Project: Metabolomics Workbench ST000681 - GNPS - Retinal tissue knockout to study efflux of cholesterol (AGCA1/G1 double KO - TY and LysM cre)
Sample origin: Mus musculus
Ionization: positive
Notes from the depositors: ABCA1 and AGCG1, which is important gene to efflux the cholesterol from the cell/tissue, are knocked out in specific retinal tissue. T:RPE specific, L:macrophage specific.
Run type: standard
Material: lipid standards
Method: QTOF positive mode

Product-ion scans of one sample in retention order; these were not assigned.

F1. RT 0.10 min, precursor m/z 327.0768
MZ	59.051	98.984	149.023	152.060	174.993	205.086	250.997	251.049	279.158	310.230	313.148	313.171	313.208	327.078
Int.	446	512	10000	495	603	2035	365	423	598	962	2150	269	356	3323

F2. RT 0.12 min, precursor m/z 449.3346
MZ	59.063	149.019	174.995	233.033	310.231	313.139	313.159	313.220	327.077	327.174	371.161	371.200	371.321	449.329
Int.	3542	764	987	1357	1663	835	1204	1301	8257	2184	888	10000	1946	1233

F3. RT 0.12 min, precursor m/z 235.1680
MZ	57.068	123.038	179.101
Int.	9486	2925	10000

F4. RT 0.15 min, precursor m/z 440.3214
MZ	87.045	115.074	173.119	175.132	203.125	233.176	251.183	301.140	367.268	383.250	383.331	384.276	384.298	384.331
Int.	792	529	531	1721	876	750	495	4319	10000	529	6519	635	2502	5483

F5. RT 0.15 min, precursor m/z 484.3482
MZ	101.059	175.131	203.128	301.134	301.146	347.239	367.270	383.332	384.297	384.333	440.298	467.314	467.336	484.345
Int.	946	807	748	718	1573	659	6655	4421	1152	4473	10000	1320	1085	5669

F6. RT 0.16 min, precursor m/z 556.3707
MZ	175.136	233.171	301.139	367.268	371.222	383.327	384.295	384.330	440.284	440.323	467.322	484.306	484.344	556.369
Int.	1287	1083	2294	7065	1201	4041	1622	3223	6538	5391	5171	3110	8916	10000

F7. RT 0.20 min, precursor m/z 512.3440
MZ	87.046	101.061	133.086	149.023	177.113	205.116	205.989	217.145	261.159	327.200	495.323	495.372	495.395	512.343
Int.	297	486	1188	5332	638	261	267	433	401	2267	304	387	626	10000

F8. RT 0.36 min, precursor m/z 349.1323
MZ	149.022	163.075	169.069	187.078	213.025	240.231	267.064	283.175	302.146	307.023	332.285	343.133	343.173	349.134
Int.	423	1417	633	592	2488	821	857	437	3836	626	434	1764	10000	4133

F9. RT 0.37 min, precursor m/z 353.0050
MZ	135.001	186.996	188.998	189.049	213.026	268.996	271.002	280.112	281.097	343.175	348.988	349.140	349.184	349.234
Int.	2063	3174	3320	2090	3041	1799	7682	1765	1535	2210	1790	2555	10000	2290

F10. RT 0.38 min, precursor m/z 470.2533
MZ	175.130	186.996	188.999	268.996	271.001	281.093	349.176	349.191	352.999	353.129	353.207	353.248	353.272	453.305
Int.	708	1124	1119	873	3066	599	559	640	1503	10000	1028	681	671	2593

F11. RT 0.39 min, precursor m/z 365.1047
MZ	185.041	186.995	203.051	268.145	268.998	299.010	351.000	351.179	365.106
Int.	679	5396	1637	115	7837	130	1248	269	10000

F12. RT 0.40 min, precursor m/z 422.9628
MZ	104.992	185.043	186.995	203.051	258.956	268.996	340.959	351.002	351.181	365.107	365.204	365.265	422.961
Int.	1059	572	4297	1405	509	4229	113	681	245	10000	375	213	3840

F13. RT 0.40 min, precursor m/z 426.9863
MZ	104.993	185.043	186.995	203.056	258.959	262.980	268.998	285.071	344.984	351.005	365.105	422.965	423.190	426.989
Int.	669	276	3215	640	719	6958	2559	305	10000	409	8506	4397	462	2369

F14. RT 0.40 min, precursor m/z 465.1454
MZ	104.992	186.995	262.982	268.998	301.141	344.986	350.999	365.108	422.964	426.988	427.194	433.002	433.266	465.151
Int.	367	8940	1238	10000	9507	2632	359	1154	909	458	254	3020	283	998

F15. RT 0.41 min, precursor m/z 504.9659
MZ	104.992	186.994	262.983	268.998	301.140	344.986	350.999	365.104	422.963	426.986	433.000	465.147	465.235	504.971
Int.	403	5439	660	7378	10000	1451	450	710	1951	388	1783	628	671	939

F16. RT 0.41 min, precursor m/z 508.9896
MZ	186.995	262.980	268.998	301.141	344.984	365.115	422.964	426.988	433.006	465.193	465.226	504.965	505.337	508.986
Int.	4504	5854	7080	7300	10000	717	2939	1068	1967	463	474	988	2090	3191

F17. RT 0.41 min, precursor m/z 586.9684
MZ	186.995	262.979	268.998	301.138	344.982	351.002	422.964	426.988	433.006	505.347	508.989	515.007	515.235	515.302
Int.	4741	2605	10000	1989	3972	860	1573	716	3799	794	1133	3198	715	640

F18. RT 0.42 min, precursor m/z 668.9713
MZ	186.993	262.980	268.999	301.132	344.982	350.990	422.954	433.002	508.992	515.002	515.026	586.970	597.015	597.361
Int.	4111	1436	10000	880	2815	932	950	5059	1829	3420	1390	1276	1378	1440

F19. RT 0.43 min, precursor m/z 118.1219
MZ	58.067	72.084	74.061	86.098	100.114	101.120	118.124
Int.	2468	1074	294	10000	660	852	6133

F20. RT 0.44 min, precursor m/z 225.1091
MZ	134.999	135.008	135.042	150.063	155.077	172.095	172.172	173.077	193.085	200.129	208.160	217.105	217.140	225.109
Int.	571	283	1423	866	474	1050	300	695	254	258	235	10000	224	2502

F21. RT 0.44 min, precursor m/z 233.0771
MZ	135.001	135.043	150.065	155.075	155.116	172.094	173.108	193.081	208.162	217.104	225.108	225.179	225.190	233.079
Int.	332	607	1014	407	534	551	1021	721	989	10000	2871	429	276	3860

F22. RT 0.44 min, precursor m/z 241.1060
MZ	98.978	140.000	158.011	180.977	193.090	198.983	198.992	217.104	225.111	225.196	233.076	233.151	233.197	241.103
Int.	1676	2612	2212	2085	953	994	1119	10000	4182	1226	7480	1298	1198	1152

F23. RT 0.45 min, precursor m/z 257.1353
MZ	59.061	131.087	140.004	158.010	173.125	181.077	198.986	208.157	217.102	225.078	225.113	233.076	241.092	257.132
Int.	1747	1354	2964	3186	3906	1311	6074	1639	10000	1461	4802	7520	1512	8081

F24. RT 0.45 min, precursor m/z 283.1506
MZ	114.965	158.011	163.054	173.127	176.029	198.989	217.100	225.112	233.080	241.113	257.137	257.168	257.192	259.148
Int.	3071	2290	2115	5542	2810	4556	6641	6021	5347	4116	9980	3320	1992	10000

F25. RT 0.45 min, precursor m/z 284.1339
MZ	59.066	137.066	158.015	173.131	189.139	200.067	217.106	225.108	233.084	257.130	257.144	259.116	259.154	284.133
Int.	1704	2018	2167	3025	2371	2303	6572	1581	1754	5288	4958	3237	10000	6206

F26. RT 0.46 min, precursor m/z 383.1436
MZ	175.134	225.110	257.134	259.147	283.154	283.221	284.126	301.141	307.112	307.155	309.225	326.162	326.198	326.254
Int.	965	766	744	700	630	499	1173	10000	520	766	5215	504	504	560

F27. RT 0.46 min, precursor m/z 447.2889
MZ	59.062	60.063	241.099	283.118	284.124	301.140	307.109	309.209	309.231	326.203	383.155	383.237	383.264	383.330
Int.	4724	887	507	399	818	10000	668	507	3342	750	784	771	464	8252

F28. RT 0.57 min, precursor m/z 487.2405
MZ	100.114	101.071	101.110	133.082	387.170	387.193	388.175	441.328	459.282	475.196	475.279	476.234	476.284	476.322
Int.	324	369	589	235	215	473	414	460	308	224	10000	960	4167	468

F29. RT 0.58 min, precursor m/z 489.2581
MZ	102.128	103.086	387.180	388.187	415.214	459.205	459.274	475.279	476.244	476.283	476.334	487.238	487.283	489.261
Int.	797	1110	715	746	402	383	766	10000	1392	3496	457	1027	3630	2910

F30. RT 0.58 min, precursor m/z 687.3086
MZ	301.135	387.177	409.158	459.276	475.247	475.283	476.235	476.287	487.242	487.288	487.321	489.288
Int.	209	147	10000	191	928	1705	194	878	220	963	128	2820

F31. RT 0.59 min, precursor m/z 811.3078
MZ	267.124	387.179	404.205	409.162	425.135	475.247	475.284	476.276	487.282	489.266	489.311	687.293	790.351	790.384
Int.	1198	8892	4600	10000	2305	424	870	620	666	1146	958	541	514	1022

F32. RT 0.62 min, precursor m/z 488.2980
MZ	74.098	102.128	119.087	135.083	387.191	415.198	415.219	471.177	483.254	483.332	483.370	483.395	486.742	488.302
Int.	1786	1194	456	302	303	203	831	293	2825	812	431	212	198	10000

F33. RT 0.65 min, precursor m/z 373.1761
MZ	59.063	149.059	274.276	279.095	315.120	318.299	332.147	332.217	337.104	337.220	337.238	337.259	373.182
Int.	2549	4351	131	155	1232	3159	706	313	10000	637	182	243	803

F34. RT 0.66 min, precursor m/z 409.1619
MZ	121.061	147.063	149.058	267.122	315.119	318.300	332.209	337.104	373.179	373.223	387.180	404.206	404.234	409.160
Int.	117	287	127	826	354	754	165	2283	226	482	5093	822	136	10000

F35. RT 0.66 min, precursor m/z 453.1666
MZ	119.085	135.080	281.138	295.115	387.179	397.205	409.164	415.212	432.238	453.167
Int.	691	1111	941	106	200	217	622	10000	1467	1475

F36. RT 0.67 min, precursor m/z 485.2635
MZ	71.062	135.080	281.138	387.178	397.200	409.161	409.177	415.206	432.239	453.166	468.329	485.260
Int.	566	112	637	197	157	348	189	10000	1267	2576	160	818

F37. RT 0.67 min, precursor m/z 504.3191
MZ	88.112	225.195	281.142	409.166	415.213	432.221	432.241	453.167	468.324	469.356	485.144	485.267	485.350	504.321
Int.	390	284	751	393	10000	264	1259	3210	424	428	339	2201	775	1416

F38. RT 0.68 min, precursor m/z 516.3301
MZ	102.128	281.136	397.198	409.156	415.206	416.199	416.223	432.240	453.168	468.310	485.268	485.350	504.287	504.320
Int.	2308	656	701	751	10000	406	505	2487	3433	395	2412	1896	1691	3242

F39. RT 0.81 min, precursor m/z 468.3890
MZ	59.053	87.045	115.075	133.086	175.133	177.111	203.126	212.236	230.247	231.155	283.173	451.360	468.384
Int.	139	126	102	275	193	172	120	462	10000	101	1454	434	1904

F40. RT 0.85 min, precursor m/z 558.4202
MZ	175.132	177.114	251.043	274.271	291.216	327.201	376.320	380.265	512.258	512.340	512.410	541.390	541.413	558.420
Int.	1213	764	1392	1768	585	2512	665	2373	582	10000	5645	1685	618	7827

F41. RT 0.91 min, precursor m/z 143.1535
MZ	56.054	59.063	60.046	60.050	84.082	101.108	102.091	125.104	143.154
Int.	103	1438	137	172	727	663	338	176	10000

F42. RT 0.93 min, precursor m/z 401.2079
MZ	59.063	88.113	149.025	153.125	191.179	209.188	227.200	271.167	271.225	288.150	288.183	288.252	314.970	401.211
Int.	10000	313	1503	208	190	198	511	260	907	527	224	5801	206	7612

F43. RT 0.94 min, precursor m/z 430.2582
MZ	88.113	227.202	271.123	288.148	288.252	311.290	355.215	401.169	401.210	401.262	401.290	401.344	401.390	430.258
Int.	5127	438	298	331	2954	289	380	479	10000	472	534	719	363	2197

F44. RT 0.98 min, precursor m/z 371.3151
MZ	59.062	129.053	163.074	301.148	313.155	343.153	360.202	365.136	365.235	365.286	365.355	371.320
Int.	2015	133	1385	106	116	1265	369	10000	235	105	112	239

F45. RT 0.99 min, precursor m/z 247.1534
MZ	59.061	123.098	130.055	139.044	139.093	139.124	188.094
Int.	309	893	1377	949	1423	10000	3311

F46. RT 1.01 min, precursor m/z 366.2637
MZ	88.077	88.113	101.059	149.022	159.066	205.086	256.263	279.093	279.167	296.262	318.300	352.233	352.268	366.264
Int.	125	10000	306	356	168	129	2390	373	317	249	9590	429	139	729

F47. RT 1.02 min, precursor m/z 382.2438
MZ	59.051	87.046	115.076	203.127	231.161	256.262	274.274	318.301	351.237	365.222	366.138	366.260	368.265	382.243
Int.	1069	1537	936	986	1486	2418	2167	10000	6284	930	1442	1759	5391	4763

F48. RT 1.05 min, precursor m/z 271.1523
MZ	59.065	121.025	123.079	125.073	149.023	158.015	175.123	175.987	176.027	189.092	205.073	205.116	205.172	271.151
Int.	307	490	472	396	9629	247	243	209	209	216	225	1013	563	10000

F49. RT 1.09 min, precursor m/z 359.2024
MZ	59.064	234.179	256.261	273.169	276.204	276.280	298.949	313.195	335.125	335.199	335.223	335.272	342.102	359.204
Int.	338	351	244	2622	279	6812	515	622	10000	233	317	280	1149	4922

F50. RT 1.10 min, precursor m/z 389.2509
MZ	59.064	255.161	273.169	275.980	276.191	276.280	313.188	313.202	335.125	335.215	342.092	359.160	359.204	389.251
Int.	447	348	1126	362	332	4348	370	563	5854	438	1467	390	8672	10000

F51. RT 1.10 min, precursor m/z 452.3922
MZ	133.087	239.147	273.167	276.280	313.197	335.125	335.238	342.098	359.162	359.203	359.258	389.251	435.368	452.391
Int.	407	474	927	2188	397	2769	451	946	218	3701	187	10000	285	454

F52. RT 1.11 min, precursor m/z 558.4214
MZ	59.052	175.131	233.176	239.151	276.285	291.162	335.125	359.200	389.249	435.359	452.319	452.396	541.389	558.421
Int.	643	934	685	1334	1207	1110	3213	3440	10000	821	793	1277	1725	8950

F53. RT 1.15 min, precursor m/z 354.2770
MZ	59.052	87.045	88.113	117.092	155.047	175.132	203.128	211.109	221.137	233.174	267.172	309.228	319.214	337.223
Int.	2118	1140	1522	624	334	1732	957	786	412	475	1609	2449	406	10000

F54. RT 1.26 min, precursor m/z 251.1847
MZ	59.053	121.028	140.000	149.023	149.059	158.014	177.043	177.054	191.075	195.010	200.061	200.177	205.122	251.184
Int.	1256	486	509	10000	200	593	378	382	227	429	406	232	323	1082

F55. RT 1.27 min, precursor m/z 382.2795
MZ	59.051	87.047	115.076	173.119	203.132	231.154	289.204	301.141	324.201	324.239	329.147	329.194	347.249	382.279
Int.	439	1098	725	692	462	734	464	10000	437	1116	504	4163	647	1589

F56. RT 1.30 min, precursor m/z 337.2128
MZ	59.063	149.023	205.086	219.056	279.092	279.151	279.169	313.126	313.150	313.167	313.228	313.253	337.215
Int.	10000	8838	1015	281	413	148	188	135	591	224	213	179	856

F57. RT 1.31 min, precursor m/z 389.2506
MZ	149.021	279.082	279.100	279.152	301.138	313.169	343.182	357.022	366.240	366.257	383.144	383.254	383.331	389.248
Int.	970	530	505	518	3867	531	884	520	612	1732	539	775	10000	3135

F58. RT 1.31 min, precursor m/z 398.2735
MZ	225.048	279.095	299.056	301.140	313.154	337.211	343.184	366.213	366.249	366.270	383.140	383.202	383.333	389.252
Int.	723	1139	793	3118	1160	734	1427	1010	1932	1129	674	1663	10000	7100

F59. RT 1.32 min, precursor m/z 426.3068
MZ	101.059	175.133	301.141	321.225	337.210	366.259	366.281	383.241	383.329	389.251	398.350	409.261	409.282	426.305
Int.	2416	1608	4448	1031	1234	2544	1407	1127	10000	5762	1787	1442	2404	4084

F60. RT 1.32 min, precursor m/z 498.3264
MZ	87.046	301.138	301.151	313.215	337.214	366.258	383.334	389.248	398.267	398.279	409.254	409.283	426.264	426.306
Int.	1608	2593	1904	1536	1832	2942	10000	9023	1967	1646	1931	4502	2842	9688

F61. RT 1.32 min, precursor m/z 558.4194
MZ	175.134	301.140	366.280	383.330	389.238	389.254	409.286	426.278	426.297	498.313	498.331	498.365	541.391	558.418
Int.	2546	2810	2479	10000	2428	2520	7207	2502	3572	3801	6094	3862	5122	6934

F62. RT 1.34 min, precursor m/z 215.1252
MZ	113.952	123.081	127.085	131.083	131.962	149.971	154.976	167.981	172.987	173.097	173.126	183.062	198.115	215.125
Int.	299	375	263	320	1499	2297	740	453	2375	414	828	252	230	10000

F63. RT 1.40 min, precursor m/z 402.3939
MZ	199.072	270.314	274.977	292.987	299.163	301.145	338.972	356.981	367.280	399.158	399.191	399.252	399.309	402.394
Int.	358	165	169	288	554	215	489	145	133	250	309	2231	1256	10000

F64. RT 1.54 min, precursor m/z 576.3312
MZ	88.114	149.023	159.064	205.086	206.089	265.248	279.158	280.159	281.162	381.300	441.322	483.366	501.332	518.367
Int.	453	717	2808	531	446	478	771	953	586	10000	3418	1243	860	7788

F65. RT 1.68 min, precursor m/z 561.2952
MZ	59.063	283.118	283.225	398.300	414.290	526.337	559.495	561.298
Int.	1379	94	454	74	71	75	77	10000

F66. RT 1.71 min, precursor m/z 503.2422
MZ	59.064	105.071	119.049	119.085	133.065	221.132	225.197	249.112	301.130	350.945	369.167	383.181	403.242	486.343
Int.	1425	1254	850	10000	1497	1213	1614	1873	901	695	1710	1960	1043	1063

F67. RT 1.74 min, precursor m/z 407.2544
MZ	57.071	59.063	71.084	84.083	123.119	129.052	129.101	129.138	149.023	155.009	199.101	253.253
Int.	415	1609	347	126	609	780	6162	273	587	10000	388	983

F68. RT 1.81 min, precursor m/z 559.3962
MZ	59.063	175.133	176.136	233.173	234.183	291.162	292.161	301.144	411.302	412.314	542.317	542.394	542.433	557.645
Int.	8743	1497	1072	917	635	945	1341	480	562	2857	430	10000	645	436

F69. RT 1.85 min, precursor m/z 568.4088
MZ	184.073	433.271	492.344	510.355	568.408
Int.	1897	137	2563	10000	1332

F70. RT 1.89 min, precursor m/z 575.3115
MZ	59.062	124.999	149.023	184.073	205.085	206.088	258.110	279.159	280.162	327.289	433.273	492.344	510.355	575.311
Int.	260	906	345	10000	259	127	306	450	469	1295	432	3315	9468	1509

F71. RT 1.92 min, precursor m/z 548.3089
MZ	104.107	146.981	327.291	429.237	473.265	489.236	532.340	548.310
Int.	133	322	980	182	8931	589	10000	4509

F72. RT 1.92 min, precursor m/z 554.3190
MZ	327.288	451.223	473.264	489.237	492.276	510.352	532.336	548.308
Int.	343	1094	5068	1930	492	552	6763	10000

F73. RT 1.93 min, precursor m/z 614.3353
MZ	433.203	451.218	463.214	473.264	489.228	492.276	532.337	548.304	554.316	608.322	614.339
Int.	207	928	430	1209	402	759	3062	1393	309	10000	1877

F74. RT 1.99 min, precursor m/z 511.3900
MZ	86.098	104.108	105.111	125.000	184.074	185.077	258.110	327.290	328.293	434.274	493.348	509.733
Int.	306	1691	610	555	10000	3197	271	188	702	307	5736	529

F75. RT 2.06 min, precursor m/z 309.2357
MZ	59.050	59.068	149.022	179.106	190.045	209.075	218.107	235.169
Int.	792	160	10000	557	175	183	187	3171

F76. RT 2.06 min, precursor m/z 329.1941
MZ	59.063	98.980	149.022	176.992	179.101	209.084	235.169	289.194	307.213	309.231	324.181	324.215	324.237	329.197
Int.	1278	912	6626	732	1042	928	4658	2081	1606	1094	660	1403	3018	10000

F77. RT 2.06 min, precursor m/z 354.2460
MZ	59.052	87.042	149.022	174.992	175.132	203.130	235.171	307.215	309.228	324.245	329.009	329.162	329.193	337.224
Int.	4844	2134	4194	1740	2520	2175	2158	3533	2219	3357	1678	2854	10000	8823

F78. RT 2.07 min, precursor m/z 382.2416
MZ	59.051	87.046	115.074	175.132	203.125	289.197	307.219	309.227	329.157	329.189	337.223	354.251	365.229	382.237
Int.	3579	3843	2524	3086	3098	3586	2642	5879	3137	9985	10000	4509	2878	4165

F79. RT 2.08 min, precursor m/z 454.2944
MZ	101.060	149.022	159.097	167.032	203.128	217.139	279.159	329.196	337.227	354.204	391.281	409.280	426.304	426.348
Int.	1465	1776	789	488	587	930	476	562	841	547	1750	5479	10000	537

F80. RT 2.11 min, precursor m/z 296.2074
MZ	59.052	87.045	121.029	149.023	150.026	151.028	205.085	207.090	251.187	279.162	281.168
Int.	273	183	320	10000	869	1157	1119	165	167	1575	236

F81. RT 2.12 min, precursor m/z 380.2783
MZ	60.083	87.044	102.129	149.022	195.124	251.045	279.105	301.140	335.124	337.198	337.223	366.141	366.260	366.348
Int.	440	465	5024	703	435	687	643	10000	2593	657	502	477	3801	477

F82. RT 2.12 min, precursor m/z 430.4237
MZ	195.120	251.043	279.092	279.161	301.140	335.132	337.222	337.245	363.320	366.260	380.258	380.282	380.344	430.425
Int.	299	435	288	373	3154	329	277	240	451	1187	359	728	340	10000

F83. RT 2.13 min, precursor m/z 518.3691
MZ	159.064	251.047	279.102	301.142	311.292	335.126	337.216	366.255	366.274	380.263	381.299	430.422	441.316	518.364
Int.	1149	211	267	2041	200	508	269	369	324	266	776	10000	280	348

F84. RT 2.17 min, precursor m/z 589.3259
MZ	59.063	298.342	311.258	386.399	426.335	531.083	531.279	531.331	531.367	531.403	554.385	589.325
Int.	936	168	203	10000	183	114	1353	237	417	119	234	4709

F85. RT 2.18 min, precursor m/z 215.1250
MZ	55.022	89.038	113.958	123.081	131.079	131.958	149.969	154.981	170.081	172.987	173.123	192.011	215.124
Int.	351	892	1135	1049	2300	3625	4629	1177	308	2330	1088	982	10000

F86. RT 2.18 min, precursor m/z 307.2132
MZ	59.061	127.088	131.084	149.970	154.973	167.979	172.987	173.123	215.086	215.123	215.261	220.174	265.166	290.265
Int.	818	292	659	1515	322	373	1968	681	1434	10000	380	256	422	245

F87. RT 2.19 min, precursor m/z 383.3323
MZ	59.062	149.022	150.025	157.094	205.083	206.089	232.160	301.142	307.180	314.149	331.170	331.208	331.348	383.329
Int.	213	812	479	219	268	526	222	4199	256	1208	266	9443	233	10000

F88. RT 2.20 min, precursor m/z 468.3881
MZ	133.085	175.131	177.111	233.176	283.175	291.220	301.140	331.208	383.330	407.253	425.309	442.272	442.337	468.387
Int.	735	1566	617	999	1949	637	2389	3186	8242	582	10000	717	8071	2690

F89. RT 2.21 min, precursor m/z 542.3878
MZ	101.059	175.129	283.172	331.200	383.331	425.316	442.338	453.308	468.319	468.389	470.258	470.327	525.359	542.386
Int.	1324	1175	1539	1171	3628	5903	4038	3357	5928	2303	2131	6475	1765	10000

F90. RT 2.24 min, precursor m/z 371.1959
MZ	59.063	149.025	175.129	205.082	289.197	307.214	308.254	309.223	309.243	324.202	326.196	326.260	326.282	371.199
Int.	10000	3547	1687	2028	3003	1783	2239	6670	2263	3477	1837	1970	2668	2681

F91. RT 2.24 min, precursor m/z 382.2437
MZ	59.052	87.046	149.023	203.124	205.082	233.170	251.189	289.204	307.216	309.229	324.230	326.272	371.165	371.202
Int.	2285	3577	2795	2321	1342	1356	2290	2264	2766	10000	3350	4099	1710	7153
